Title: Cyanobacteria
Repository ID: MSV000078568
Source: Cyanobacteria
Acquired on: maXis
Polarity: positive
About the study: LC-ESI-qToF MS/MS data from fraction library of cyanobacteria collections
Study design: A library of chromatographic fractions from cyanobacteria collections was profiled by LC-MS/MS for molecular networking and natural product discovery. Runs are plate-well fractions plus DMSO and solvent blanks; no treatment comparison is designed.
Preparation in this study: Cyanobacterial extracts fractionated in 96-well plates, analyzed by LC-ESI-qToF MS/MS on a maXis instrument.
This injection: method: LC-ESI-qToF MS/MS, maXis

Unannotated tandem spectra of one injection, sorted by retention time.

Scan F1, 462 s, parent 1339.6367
tall [> 20 %] | 1339.639
medium [5–20 %] | 125.092	187.075	189.048	199.118	207.997	209.086	226.956	246.152	261.038	266.169	271.023	326.948	330.180	353.133	362.928	374.304	385.191	386.168	482.273	595.406	608.419	613.299	634.271	669.340	683.320	692.062	749.401	762.331	801.227	903.467	916.508	933.445	990.462	1039.990	1335.748

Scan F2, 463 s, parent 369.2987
tall [> 20 %] | 367.236
medium [5–20 %] | 135.046	141.055	172.110	173.132	219.127	282.281	322.668	325.213	326.219	341.229	349.247	367.184
short [≤ 5 %] | 95.086	109.986	156.134	179.063	222.131	231.092	293.145	297.135	321.115	324.376	325.161	325.244	327.250	349.187	350.758

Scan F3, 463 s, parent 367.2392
tall [> 20 %] | 367.238
medium [5–20 %] | 295.186	325.211	326.215	365.263
short [≤ 5 %] | 156.137	168.075	172.111	174.110	177.086	179.146	196.010	213.120	214.077	214.170	228.103	229.147	249.087	255.205	287.117	290.204	293.247	301.214	305.047	307.084	317.182	323.237	325.170	341.189	348.184	348.254	350.270	351.295	365.147	365.306

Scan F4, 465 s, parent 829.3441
tall [> 20 %] | 829.341
short [≤ 5 %] | 149.023	177.093	183.086	209.057	217.083	221.064	235.089	236.099	239.148	285.107	313.273	321.104	321.168	331.143	346.100	374.304	383.112	477.353	492.379	507.343	509.177	520.227	555.253	591.321	660.302	718.617	743.267	744.269	745.261	825.451	826.317	827.466

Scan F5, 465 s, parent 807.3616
tall [> 20 %] | 149.021	217.083	235.094	321.167	383.109	469.185	555.253	703.275	704.277	789.347	790.347	807.358
medium [5–20 %] | 104.866	151.020	167.033	199.077	218.094	249.112	266.172	297.037	303.158	313.270	367.219	384.118	385.132	402.135	569.294	617.203	721.279	722.306	739.344	791.341	792.336	805.396	805.448	805.561

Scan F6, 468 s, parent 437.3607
tall [> 20 %] | 437.357
medium [5–20 %] | 121.060	143.038	153.050	158.997	161.132	202.066	206.114	207.027	215.141	223.027	238.007	239.234	269.239	327.213	331.262	335.207	336.247	359.255	364.283	375.263	378.323	396.304	398.292	400.328	400.376	416.334	434.324
short [≤ 5 %] | 165.080	165.116	225.062	239.139	247.133	271.229	341.118

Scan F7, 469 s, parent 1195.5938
tall [> 20 %] | 1195.586
medium [5–20 %] | 120.004	129.051	169.086	190.056	203.109	205.014	241.162	244.017	245.104	259.047	262.183	279.173	291.154	292.157	328.158	345.086	347.248	375.142	502.232	506.209	515.340	523.323	526.680	539.376	593.353	594.430	614.389	622.407	675.351	681.442	703.428	762.391	927.555	1193.717	1194.079

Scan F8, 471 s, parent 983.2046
tall [> 20 %] | 983.202
medium [5–20 %] | 122.030	143.086	172.120	181.010	207.071	215.036	217.087	221.129	227.100	229.153	233.105	262.180	281.075	287.161	313.275	336.175	351.157	374.298	375.310	388.114	390.156	411.117	428.282	506.362	513.359	521.227	547.268	561.179	644.791	646.814	715.255	760.326	780.334	981.404	981.524

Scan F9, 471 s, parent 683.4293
tall [> 20 %] | 353.266
medium [5–20 %] | 97.007	105.068	129.070	154.102	163.109	207.022	267.121	317.186	322.239	341.216	349.247	354.270	356.060	359.221	374.301	375.310	479.284	482.273	500.102	515.287	573.605	634.432	637.414	662.367	680.412	681.392	681.439
short [≤ 5 %] | 220.934	228.147	243.104	418.262	441.242	551.326	572.371	658.851

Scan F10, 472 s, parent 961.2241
tall [> 20 %] | 193.047	385.092	961.217
medium [5–20 %] | 108.087	139.117	149.021	178.098	189.100	194.052	202.097	219.107	226.950	237.074	256.160	283.131	307.122	319.188	341.067	359.083	369.900	374.311	385.031	386.097	387.099	389.103	389.182	405.262	494.249	527.128	535.150	577.114	609.407	720.855	833.438	900.544	959.546

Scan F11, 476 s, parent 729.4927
tall [> 20 %] | 349.232	405.260	727.463	729.489
medium [5–20 %] | 163.074	193.125	203.177	221.077	230.016	239.114	249.152	253.038	289.218	307.084	313.077	313.138	350.278	374.305	375.300	394.275	400.277	404.137	406.260	428.125	433.198	433.272	475.183	523.337	552.204	562.169	608.336	639.333	666.278	725.410	727.402	727.582

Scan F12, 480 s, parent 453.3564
tall [> 20 %] | 453.354
medium [5–20 %] | 169.085	281.210	282.217	297.203	311.217	323.218	435.346
short [≤ 5 %] | 113.018	175.077	177.119	183.100	211.123	213.106	219.071	253.192	267.190	284.224	295.234	299.209	310.248	312.223	314.206	322.212	324.216	325.229	339.247	351.251	353.257	377.712	394.196	419.289	431.658	436.348	451.209	451.316
